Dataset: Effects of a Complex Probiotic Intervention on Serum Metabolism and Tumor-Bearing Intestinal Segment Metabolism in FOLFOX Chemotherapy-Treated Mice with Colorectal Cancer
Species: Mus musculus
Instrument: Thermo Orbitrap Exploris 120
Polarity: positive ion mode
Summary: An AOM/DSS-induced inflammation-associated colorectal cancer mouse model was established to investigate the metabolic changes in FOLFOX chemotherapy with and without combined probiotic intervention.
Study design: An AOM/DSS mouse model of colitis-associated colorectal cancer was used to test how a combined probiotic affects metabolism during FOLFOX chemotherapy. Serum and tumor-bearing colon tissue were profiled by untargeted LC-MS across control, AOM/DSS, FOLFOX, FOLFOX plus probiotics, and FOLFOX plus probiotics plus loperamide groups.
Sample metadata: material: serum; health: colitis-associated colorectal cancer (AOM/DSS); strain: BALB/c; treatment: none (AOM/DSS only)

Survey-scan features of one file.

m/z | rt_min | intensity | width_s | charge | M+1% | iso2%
243.098 | 1.14 | 4.9e5 | 6 | - | - | -
416.301 | 1.14 | 4.6e5 | 4 | 1 | 24 | -
554.325 | 1.14 | 3.8e5 | 8 | 1 | 27 | -
512.468 | 1.14 | 3.2e5 | 13 | 1 | 31 | -
127.098 | 1.14 | 2.9e5 | 13 | - | - | -
165.066 | 1.14 | 2.6e5 | 8 | - | - | -
530.324 | 1.14 | 2.2e5 | 12 | - | - | -
204.086 | 1.14 | 2.2e5 | 7 | - | - | -
231.088 | 1.14 | 2.0e5 | 53 | - | - | -
337.143 | 1.14 | 1.9e5 | 8 | - | - | -
325.018 | 1.14 | 1.6e5 | 3 | - | - | -
331.205 | 1.14 | 1.5e5 | 5 | - | - | -
482.325 | 1.14 | 1.3e5 | 11 | - | - | -
187.082 | 1.14 | 1.1e5 | 4 | - | - | -
190.098 | 1.14 | 1.1e5 | 16 | - | - | -
353.232 | 1.14 | 1.0e5 | 24 | - | - | -
506.325 | 1.14 | 9.7e4 | 8 | - | - | -
261.152 | 1.14 | 8.9e4 | 4 | - | - | -
397.161 | 1.14 | 8.7e4 | 5 | - | - | -
205.061 | 1.14 | 8.7e4 | 17 | - | - | -
363.217 | 1.15 | 7.2e5 | 6 | 1 | 22 | -
267.059 | 1.15 | 4.3e5 | 3 | - | - | -
339.134 | 1.15 | 1.8e5 | 16 | - | - | -
132.066 | 1.15 | 1.7e5 | 29 | - | - | -
169.061 | 1.15 | 1.7e5 | 34 | - | - | -
424.342 | 1.15 | 1.3e5 | 3 | - | - | -
836.669 | 1.15 | 1.2e5 | 21 | - | - | -
213.149 | 1.15 | 1.1e5 | 4 | - | - | -
98.919 | 1.15 | 1.0e5 | 5 | - | - | -
185.071 | 1.15 | 1.0e5 | 6 | - | - | -
163.050 | 1.15 | 8.5e4 | 15 | - | - | -
239.139 | 1.15 | 7.9e4 | 3 | - | - | -
829.620 | 1.15 | 6.6e4 | 4 | - | - | -
286.103 | 1.17 | 3.2e6 | 5 | 1 | 12 | -
112.050 | 1.17 | 6.6e5 | 5 | - | - | -
220.108 | 1.17 | 5.1e5 | 35 | - | - | -
335.222 | 1.17 | 4.6e5 | 8 | - | - | -
96.922 | 1.17 | 3.1e5 | 8 | - | - | -
85.028 | 1.17 | 3.0e5 | 35 | - | - | -
317.211 | 1.17 | 2.7e5 | 8 | - | - | -
150.076 | 1.17 | 1.7e5 | 9 | - | - | -
210.133 | 1.17 | 1.5e5 | 3 | - | - | -
114.893 | 1.17 | 1.4e5 | 9 | - | - | -
89.035 | 1.17 | 1.2e5 | 15 | - | - | -
267.113 | 1.17 | 8.1e4 | 9 | - | - | -
245.077 | 1.18 | 1.6e6 | 5 | 1 | 10 | -
257.113 | 1.18 | 1.4e6 | 5 | 1 | 16 | -
741.099 | 1.18 | 6.4e5 | 13 | - | - | -
343.263 | 1.18 | 5.8e5 | 7 | 1 | 26 | -
498.325 | 1.18 | 3.5e5 | 9 | 1 | 35 | -
290.002 | 1.18 | 2.8e5 | 21 | - | - | -
357.279 | 1.18 | 2.6e5 | 5 | - | - | -
510.356 | 1.18 | 2.3e5 | 9 | - | - | -
361.274 | 1.18 | 2.0e5 | 11 | - | - | -
156.984 | 1.18 | 2.0e5 | 8 | - | - | -
410.327 | 1.18 | 1.9e5 | 4 | - | - | -
80.948 | 1.18 | 1.8e5 | 23 | - | - | -
728.005 | 1.18 | 1.7e5 | 18 | - | - | -
396.311 | 1.18 | 1.6e5 | 3 | - | - | -
288.005 | 1.18 | 1.5e5 | 22 | - | - | -
305.976 | 1.18 | 1.4e5 | 3 | - | - | -
313.079 | 1.18 | 1.3e5 | 6 | - | - | -
282.279 | 1.18 | 1.2e5 | 5 | - | - | -
160.080 | 1.18 | 1.1e5 | 12 | - | - | -
754.927 | 1.18 | 1.1e5 | 3 | - | - | -
303.979 | 1.18 | 1.0e5 | 3 | - | - | -
738.088 | 1.18 | 1.0e5 | 3 | - | - | -
82.945 | 1.18 | 7.9e4 | 3 | - | - | -
732.000 | 1.19 | 1.2e6 | 15 | - | - | -
730.003 | 1.19 | 5.8e5 | 16 | - | - | -
718.022 | 1.19 | 5.5e5 | 22 | - | - | -
291.999 | 1.19 | 1.8e5 | 13 | - | - | -
98.071 | 1.19 | 1.7e5 | 37 | - | - | -
205.075 | 1.19 | 1.4e5 | 11 | - | - | -
454.294 | 1.19 | 1.1e5 | 7 | - | - | -
743.096 | 1.20 | 4.8e5 | 13 | - | - | -
722.017 | 1.20 | 3.0e5 | 21 | - | - | -
723.532 | 1.20 | 2.1e5 | 7 | - | - | -
241.086 | 1.20 | 1.3e5 | 7 | - | - | -
733.997 | 1.21 | 1.4e6 | 15 | - | - | -
79.452 | 1.21 | 1.4e6 | 3 | - | - | -
739.102 | 1.21 | 5.7e5 | 13 | - | - | -
417.555 | 1.21 | 3.0e5 | 19 | - | - | -
745.093 | 1.21 | 2.8e5 | 13 | - | - | -
362.974 | 1.21 | 2.2e5 | 17 | - | - | -
91.966 | 1.21 | 2.1e5 | 9 | - | - | -
366.549 | 1.21 | 1.7e5 | 23 | - | - | -
207.071 | 1.21 | 1.3e5 | 9 | - | - | -
721.534 | 1.21 | 1.3e5 | 4 | - | - | -
115.957 | 1.21 | 1.1e5 | 4 | - | - | -
389.056 | 1.22 | 9.9e5 | 19 | - | - | -
737.991 | 1.22 | 6.5e5 | 15 | - | - | -
360.977 | 1.22 | 4.6e5 | 13 | - | - | -
737.105 | 1.22 | 3.1e5 | 12 | - | - | -
472.555 | 1.22 | 2.1e5 | 16 | - | - | -
394.047 | 1.22 | 1.7e5 | 17 | - | - | -
883.541 | 1.22 | 1.6e5 | 13 | - | - | -
822.069 | 1.22 | 1.5e5 | 16 | - | - | -
564.523 | 1.22 | 1.5e5 | 13 | - | - | -
882.545 | 1.22 | 1.4e5 | 7 | - | - | -
364.085 | 1.22 | 1.3e5 | 8 | - | - | -
510.452 | 1.22 | 1.3e5 | 11 | - | - | -
512.415 | 1.22 | 1.2e5 | 28 | - | - | -
561.526 | 1.22 | 1.2e5 | 8 | - | - | -
133.049 | 1.22 | 1.1e5 | 5 | - | - | -
370.076 | 1.22 | 9.5e4 | 5 | - | - | -
247.092 | 1.23 | 2.8e6 | 5 | 1 | 10 | -
79.008 | 1.23 | 1.6e6 | 5 | - | - | -
289.041 | 1.23 | 1.3e6 | 23 | - | - | -
735.994 | 1.23 | 1.2e6 | 15 | - | - | -
495.063 | 1.23 | 7.4e5 | 18 | - | - | -
229.082 | 1.23 | 5.3e5 | 5 | - | - | -
358.980 | 1.23 | 5.1e5 | 13 | - | - | -
343.006 | 1.23 | 4.8e5 | 20 | - | - | -
366.082 | 1.23 | 2.7e5 | 12 | - | - | -
356.983 | 1.23 | 2.4e5 | 15 | - | - | -
291.038 | 1.23 | 2.2e5 | 19 | - | - | -
563.524 | 1.23 | 1.8e5 | 11 | - | - | -
722.535 | 1.23 | 1.8e5 | 7 | - | - | -
197.973 | 1.23 | 1.8e5 | 12 | - | - | -
180.037 | 1.23 | 1.5e5 | 11 | - | - | -
71.037 | 1.23 | 1.4e5 | 9 | - | - | -
722.054 | 1.23 | 1.3e5 | 22 | - | - | -
288.041 | 1.23 | 1.0e5 | 7 | - | - | -
566.076 | 1.23 | 9.9e4 | 3 | - | - | -
115.050 | 1.24 | 2.4e6 | 5 | - | - | -
497.060 | 1.24 | 2.2e6 | 21 | - | - | -
393.051 | 1.24 | 2.1e6 | 21 | - | - | -
442.060 | 1.24 | 1.6e6 | 20 | - | - | -
344.041 | 1.24 | 1.4e6 | 18 | - | - | -
450.048 | 1.24 | 1.2e6 | 20 | - | - | -
503.051 | 1.24 | 9.4e5 | 19 | - | - | -
1193.093 | 1.24 | 8.2e5 | 19 | - | - | -
232.043 | 1.24 | 7.8e5 | 19 | - | - | -
230.046 | 1.24 | 6.5e5 | 19 | - | - | -
341.044 | 1.24 | 5.1e5 | 15 | - | - | -
716.025 | 1.24 | 4.7e5 | 21 | - | - | -
1199.086 | 1.24 | 4.3e5 | 15 | - | - | -
234.040 | 1.24 | 4.2e5 | 17 | - | - | -
337.050 | 1.24 | 4.1e5 | 14 | - | - | -
604.065 | 1.24 | 4.1e5 | 17 | - | - | -
211.071 | 1.24 | 3.6e5 | 6 | - | - | -
452.045 | 1.24 | 3.3e5 | 13 | - | - | -
869.081 | 1.24 | 3.2e5 | 15 | - | - | -
874.574 | 1.24 | 3.1e5 | 15 | - | - | -
739.988 | 1.24 | 2.9e5 | 16 | - | - | -
196.067 | 1.24 | 2.2e5 | 11 | - | - | -
827.061 | 1.24 | 2.1e5 | 18 | - | - | -
194.070 | 1.24 | 2.1e5 | 11 | - | - | -
181.999 | 1.24 | 2.1e5 | 16 | - | - | -
654.073 | 1.24 | 2.0e5 | 19 | - | - | -
346.039 | 1.24 | 2.0e5 | 13 | - | - | -
562.525 | 1.24 | 1.9e5 | 11 | - | - | -
471.557 | 1.24 | 1.9e5 | 18 | - | - | -
78.564 | 1.24 | 1.8e5 | 19 | - | - | -
199.970 | 1.24 | 1.8e5 | 13 | - | - | -
1109.593 | 1.24 | 1.8e5 | 12 | - | - | -
421.549 | 1.24 | 1.7e5 | 17 | - | - | -
143.064 | 1.24 | 1.6e5 | 8 | - | - | -
884.538 | 1.24 | 1.4e5 | 11 | 1 | 78 | -
725.529 | 1.24 | 1.3e5 | 11 | - | - | -
124.040 | 1.24 | 1.3e5 | 9 | - | - | -
556.442 | 1.24 | 1.2e5 | 46 | - | - | -
284.047 | 1.24 | 1.2e5 | 17 | - | - | -
741.985 | 1.24 | 1.1e5 | 9 | - | - | -
181.037 | 1.25 | 2.7e6 | 15 | - | - | -
716.062 | 1.25 | 2.6e6 | 19 | - | - | -
499.057 | 1.25 | 2.5e6 | 20 | 1 | 7 | 76
554.057 | 1.25 | 2.4e6 | 15 | 1 | 45 | 32
391.054 | 1.25 | 2.2e6 | 21 | - | - | -
874.074 | 1.25 | 2.1e6 | 19 | 1 | 78 | 66
79.230 | 1.25 | 2.0e6 | 9 | - | - | -
872.076 | 1.25 | 1.9e6 | 17 | - | - | -
819.074 | 1.25 | 1.7e6 | 17 | 1 | 12 | 89
79.452 | 1.25 | 1.5e6 | 4 | - | - | -
660.064 | 1.25 | 1.3e6 | 21 | 1 | 10 | 67
605.062 | 1.25 | 1.3e6 | 19 | 1 | 53 | 89
871.078 | 1.25 | 1.1e6 | 19 | - | - | -
823.068 | 1.25 | 1.1e6 | 19 | - | - | -
79.674 | 1.25 | 8.7e5 | 20 | - | - | -
78.786 | 1.25 | 8.5e5 | 19 | - | - | -
339.047 | 1.25 | 7.6e5 | 16 | - | - | -
656.070 | 1.25 | 7.0e5 | 18 | - | - | -
609.057 | 1.25 | 6.8e5 | 16 | - | - | -
1186.103 | 1.25 | 5.3e5 | 17 | - | - | -
419.552 | 1.25 | 4.1e5 | 19 | - | - | -
713.568 | 1.25 | 3.8e5 | 5 | - | - | -
873.575 | 1.25 | 3.4e5 | 14 | - | - | -
79.896 | 1.25 | 3.3e5 | 19 | - | - | -
1031.086 | 1.25 | 3.2e5 | 9 | 1 | 88 | -
872.576 | 1.25 | 3.1e5 | 15 | - | - | -
977.086 | 1.25 | 2.5e5 | 17 | - | - | -
714.029 | 1.25 | 2.5e5 | 23 | - | - | -
715.146 | 1.25 | 2.4e5 | 18 | - | - | -
1110.592 | 1.25 | 2.4e5 | 14 | - | - | -
183.996 | 1.25 | 2.2e5 | 16 | - | - | -
97.028 | 1.25 | 2.2e5 | 8 | - | - | -
551.561 | 1.25 | 2.2e5 | 13 | - | - | -
141.067 | 1.25 | 2.1e5 | 11 | - | - | -
368.078 | 1.25 | 2.1e5 | 13 | - | - | -
364.551 | 1.25 | 2.1e5 | 11 | - | - | -
711.570 | 1.25 | 1.9e5 | 20 | - | - | -
132.677 | 1.25 | 1.9e5 | 19 | - | - | -
868.082 | 1.25 | 1.8e5 | 9 | - | - | -
997.748 | 1.25 | 1.8e5 | 27 | - | - | -
997.082 | 1.25 | 1.8e5 | 15 | - | - | -
416.557 | 1.25 | 1.6e5 | 15 | - | - | -
710.571 | 1.25 | 1.6e5 | 10 | - | - | -
178.040 | 1.25 | 1.6e5 | 14 | - | - | -
310.550 | 1.25 | 1.5e5 | 16 | - | - | -
601.069 | 1.25 | 1.5e5 | 17 | - | - | -
399.162 | 1.25 | 1.5e5 | 3 | - | - | -
1030.088 | 1.25 | 1.3e5 | 15 | - | - | -
952.581 | 1.25 | 1.2e5 | 4 | - | - | -
813.082 | 1.25 | 1.2e5 | 17 | - | - | -
249.070 | 1.25 | 1.2e5 | 7 | - | - | -
80.118 | 1.25 | 1.1e5 | 13 | - | - | -
715.170 | 1.25 | 9.5e4 | 5 | - | - | -
448.051 | 1.26 | 2.9e6 | 20 | - | - | -
721.055 | 1.26 | 2.5e6 | 17 | - | - | -
873.075 | 1.26 | 2.1e6 | 18 | - | - | -
1188.100 | 1.26 | 1.7e6 | 19 | - | - | -
115.063 | 1.26 | 1.5e6 | 7 | - | - | -
980.080 | 1.26 | 6.9e5 | 19 | - | - | -
979.082 | 1.26 | 5.6e5 | 16 | - | - | -
978.084 | 1.26 | 4.6e5 | 14 | - | - | -
88.064 | 1.26 | 2.9e5 | 11 | - | - | -
341.009 | 1.26 | 2.4e5 | 22 | - | - | -
553.559 | 1.26 | 2.3e5 | 15 | - | - | -
714.982 | 1.26 | 2.2e5 | 19 | - | - | -
105.090 | 1.26 | 2.2e5 | 13 | - | - | -
871.578 | 1.26 | 2.0e5 | 15 | - | - | -
313.545 | 1.26 | 1.9e5 | 13 | - | - | -
173.085 | 1.26 | 1.8e5 | 33 | - | - | -
929.074 | 1.26 | 1.7e5 | 27 | - | - | -
269.074 | 1.26 | 1.7e5 | 5 | - | - | -
714.998 | 1.26 | 1.6e5 | 15 | - | - | -
981.576 | 1.26 | 1.6e5 | 4 | - | - | -
976.086 | 1.26 | 1.6e5 | 17 | - | - | -
716.554 | 1.26 | 1.6e5 | 12 | - | - | -
98.096 | 1.26 | 1.6e5 | 44 | - | - | -
909.409 | 1.26 | 1.5e5 | 15 | - | - | -
555.556 | 1.26 | 1.2e5 | 13 | - | - | -
908.077 | 1.26 | 1.2e5 | 5 | - | - | -
979.581 | 1.26 | 1.2e5 | 5 | - | - | -
1194.587 | 1.26 | 1.2e5 | 15 | - | - | -
86.071 | 1.26 | 1.1e5 | 4 | - | - | -
132.233 | 1.26 | 1.0e5 | 15 | - | - | -
552.060 | 1.28 | 2.6e6 | 17 | - | - | -
553.059 | 1.28 | 2.3e6 | 16 | - | - | -
551.062 | 1.28 | 1.7e6 | 17 | - | - | -
817.077 | 1.28 | 1.2e6 | 17 | - | - | -
550.063 | 1.28 | 1.2e6 | 17 | - | - | -
395.048 | 1.28 | 1.2e6 | 23 | - | - | -
447.052 | 1.28 | 7.4e5 | 11 | - | - | -
1113.588 | 1.28 | 7.4e5 | 15 | 1 | 85 | 79
982.077 | 1.28 | 6.6e5 | 18 | 1 | 65 | 41
445.055 | 1.28 | 6.5e5 | 14 | - | - | -
825.065 | 1.28 | 6.2e5 | 16 | - | - | -
1112.588 | 1.28 | 6.0e5 | 17 | - | - | -
720.019 | 1.28 | 5.5e5 | 21 | - | - | -
815.079 | 1.28 | 5.5e5 | 15 | - | - | -
418.553 | 1.28 | 4.5e5 | 18 | - | - | -
664.058 | 1.28 | 4.5e5 | 21 | - | - | -
345.003 | 1.28 | 3.8e5 | 22 | - | - | -
505.048 | 1.28 | 3.1e5 | 19 | - | - | -
552.561 | 1.28 | 3.1e5 | 11 | - | - | -
268.104 | 1.28 | 3.0e5 | 6 | - | - | -
1037.077 | 1.28 | 3.0e5 | 19 | 1 | 38 | -
183.035 | 1.28 | 2.9e5 | 15 | - | - | -
715.130 | 1.28 | 2.2e5 | 17 | - | - | -
1114.085 | 1.28 | 2.1e5 | 11 | - | - | -
343.041 | 1.28 | 1.9e5 | 13 | - | - | -
470.558 | 1.28 | 1.7e5 | 5 | - | - | -
177.040 | 1.28 | 1.6e5 | 13 | - | - | -
747.090 | 1.28 | 1.5e5 | 9 | - | - | -
881.543 | 1.28 | 1.1e5 | 4 | - | - | -
730.071 | 1.28 | 1.0e5 | 7 | - | - | -
133.121 | 1.28 | 9.9e4 | 12 | - | - | -
658.067 | 1.29 | 1.1e6 | 20 | - | - | -
1195.090 | 1.29 | 9.1e5 | 20 | - | - | -
870.080 | 1.29 | 7.8e5 | 15 | - | - | -
603.065 | 1.29 | 6.4e5 | 21 | - | - | -
1034.082 | 1.29 | 4.5e5 | 11 | 1 | 98 | 56
1111.591 | 1.29 | 4.0e5 | 15 | - | - | -
875.571 | 1.29 | 3.4e5 | 15 | 1 | 87 | 49
714.567 | 1.29 | 2.7e5 | 15 | 1 | 58 | -
711.152 | 1.29 | 2.6e5 | 17 | - | - | -
311.548 | 1.29 | 2.6e5 | 11 | - | - | -
443.057 | 1.29 | 2.5e5 | 15 | - | - | -
449.048 | 1.29 | 2.4e5 | 9 | - | - | -
312.547 | 1.29 | 2.4e5 | 9 | - | - | -
666.055 | 1.29 | 2.1e5 | 19 | - | - | -
610.055 | 1.29 | 2.0e5 | 9 | - | - | -
981.410 | 1.29 | 1.7e5 | 23 | - | - | -
132.455 | 1.29 | 1.6e5 | 19 | - | - | -
925.078 | 1.29 | 1.5e5 | 15 | - | - | -
132.899 | 1.29 | 1.5e5 | 19 | - | - | -
717.143 | 1.29 | 1.4e5 | 19 | - | - | -
1029.089 | 1.29 | 1.3e5 | 8 | - | - | -
181.053 | 1.30 | 6.2e5 | 7 | - | - | -
136.048 | 1.30 | 4.3e5 | 5 | - | - | -
549.065 | 1.30 | 3.6e5 | 16 | - | - | -
114.034 | 1.30 | 2.1e5 | 5 | - | - | -
724.013 | 1.30 | 1.6e5 | 21 | - | - | -
347.000 | 1.30 | 1.5e5 | 23 | - | - | -
152.022 | 1.30 | 1.3e5 | 4 | - | - | -
506.324 | 1.30 | 1.2e5 | 15 | - | - | -
1069.083 | 1.30 | 1.2e5 | 13 | - | - | -
781.554 | 1.30 | 9.6e4 | 5 | - | - | -
554.558 | 1.31 | 1.9e5 | 13 | - | - | -
286.044 | 1.31 | 1.8e5 | 19 | - | - | -
1113.087 | 1.31 | 1.4e5 | 9 | - | - | -
548.066 | 1.31 | 1.4e5 | 20 | - | - | -
978.749 | 1.31 | 1.3e5 | 7 | - | - | -
167.081 | 1.31 | 1.2e5 | 7 | - | - | -
258.108 | 1.32 | 4.4e5 | 7 | - | - | -
259.092 | 1.32 | 1.8e5 | 5 | - | - | -
926.079 | 1.32 | 1.4e5 | 17 | - | - | -
1000.409 | 1.32 | 1.3e5 | 12 | - | - | -
1196.580 | 1.32 | 1.2e5 | 8 | 1 | 81 | -
955.575 | 1.32 | 9.9e4 | 7 | - | - | -
112.050 | 1.33 | 6.8e5 | 6 | - | - | -
473.553 | 1.33 | 2.0e5 | 17 | - | - | -
1116.082 | 1.33 | 1.9e5 | 18 | 1 | 54 | -
1088.083 | 1.33 | 1.8e5 | 29 | - | - | -
392.051 | 1.33 | 1.8e5 | 17 | - | - | -
910.074 | 1.33 | 1.7e5 | 5 | - | - | -
1087.418 | 1.33 | 1.5e5 | 17 | - | - | -
818.073 | 1.33 | 1.3e5 | 11 | - | - | -
1089.414 | 1.33 | 1.2e5 | 7 | - | - | -
998.414 | 1.34 | 1.7e5 | 18 | - | - | -
880.065 | 1.34 | 1.4e5 | 19 | - | - | -
910.739 | 1.34 | 1.2e5 | 7 | - | - | -
981.578 | 1.34 | 1.1e5 | 12 | - | - | -
1112.088 | 1.34 | 9.1e4 | 7 | - | - | -
456.405 | 1.35 | 1.1e5 | 10 | - | - | -
1195.585 | 1.35 | 1.0e5 | 13 | - | - | -
512.416 | 1.35 | 7.3e4 | 5 | - | - | -
263.103 | 1.36 | 8.7e5 | 5 | - | - | -
482.324 | 1.36 | 1.4e5 | 17 | - | - | -
165.066 | 1.36 | 1.2e5 | 11 | - | - | -
143.081 | 1.36 | 1.1e5 | 6 | - | - | -
730.733 | 1.36 | 1.1e5 | 7 | - | - | -
147.055 | 1.36 | 1.0e5 | 17 | - | - | -
1088.749 | 1.38 | 1.6e5 | 28 | - | - | -
980.580 | 1.38 | 1.4e5 | 22 | - | - | -
780.552 | 1.38 | 1.3e5 | 17 | - | - | -
148.060 | 1.38 | 1.1e5 | 14 | - | - | -
773.589 | 1.38 | 1.1e5 | 3 | - | - | -
455.392 | 1.38 | 8.5e4 | 9 | - | - | -
498.058 | 1.39 | 1.6e5 | 16 | - | - | -
908.743 | 1.40 | 1.6e5 | 6 | - | - | -
1086.752 | 1.40 | 1.6e5 | 19 | - | - | -
470.558 | 1.40 | 1.1e5 | 7 | - | - | -
996.416 | 1.41 | 1.2e5 | 11 | - | - | -
953.579 | 1.41 | 9.1e4 | 5 | - | - | -
1069.751 | 1.42 | 1.3e5 | 6 | - | - | -
288.041 | 1.42 | 8.4e4 | 7 | - | - | -
995.751 | 1.42 | 7.6e4 | 7 | - | - | -
454.389 | 1.43 | 3.3e5 | 11 | - | - | -
158.118 | 1.43 | 2.7e5 | 3 | - | - | -
279.232 | 1.43 | 8.4e4 | 7 | - | - | -
983.407 | 1.43 | 7.2e4 | 7 | - | - | -
999.078 | 1.44 | 1.6e5 | 29 | - | - | -
170.970 | 1.44 | 9.5e4 | 9 | - | - | -
204.086 | 1.44 | 9.0e4 | 15 | - | - | -
226.082 | 1.45 | 1.0e6 | 6 | 1 | 11 | -
450.359 | 1.45 | 2.1e5 | 11 | - | - | -
908.078 | 1.45 | 1.9e5 | 6 | - | - | -
142.086 | 1.45 | 1.2e5 | 12 | - | - | -
344.228 | 1.45 | 1.1e5 | 12 | - | - | -
982.575 | 1.45 | 9.2e4 | 5 | - | - | -
448.342 | 1.46 | 2.0e6 | 10 | 1 | 33 | -
820.405 | 1.46 | 1.4e5 | 13 | - | - | -
1089.414 | 1.46 | 1.1e5 | 7 | - | - | -
978.750 | 1.46 | 1.0e5 | 6 | - | - | -
167.081 | 1.46 | 8.5e4 | 5 | - | - | -
1071.081 | 1.46 | 7.8e4 | 9 | - | - | -
87.044 | 1.48 | 3.2e5 | 3 | - | - | -
452.373 | 1.48 | 2.7e5 | 10 | 1 | 32 | -
121.032 | 1.48 | 9.8e4 | 11 | - | - | -
212.113 | 1.48 | 8.9e4 | 3 | - | - | -
199.970 | 1.48 | 6.7e4 | 3 | - | - | -
364.220 | 1.49 | 1.1e5 | 18 | - | - | -
716.557 | 1.49 | 8.6e4 | 5 | - | - | -
114.893 | 1.50 | 6.6e4 | 5 | - | - | -
428.374 | 1.51 | 1.7e6 | 9 | 1 | 29 | 5
90.410 | 1.51 | 9.4e5 | 3 | - | - | -
775.575 | 1.51 | 9.1e5 | 11 | 1 | 54 | -
292.145 | 1.51 | 1.5e5 | 3 | - | - | -
1194.591 | 1.51 | 1.0e5 | 11 | - | - | -
72.044 | 1.51 | 8.9e4 | 17 | - | - | -
174.074 | 1.51 | 6.7e4 | 5 | - | - | -
290.129 | 1.52 | 2.1e5 | 4 | - | - | -
273.102 | 1.52 | 1.7e5 | 3 | - | - | -
165.066 | 1.52 | 9.4e4 | 10 | - | - | -
90.521 | 1.53 | 7.3e5 | 3 | - | - | -
176.078 | 1.53 | 3.3e5 | 5 | - | - | -
181.033 | 1.53 | 1.7e5 | 5 | - | - | -
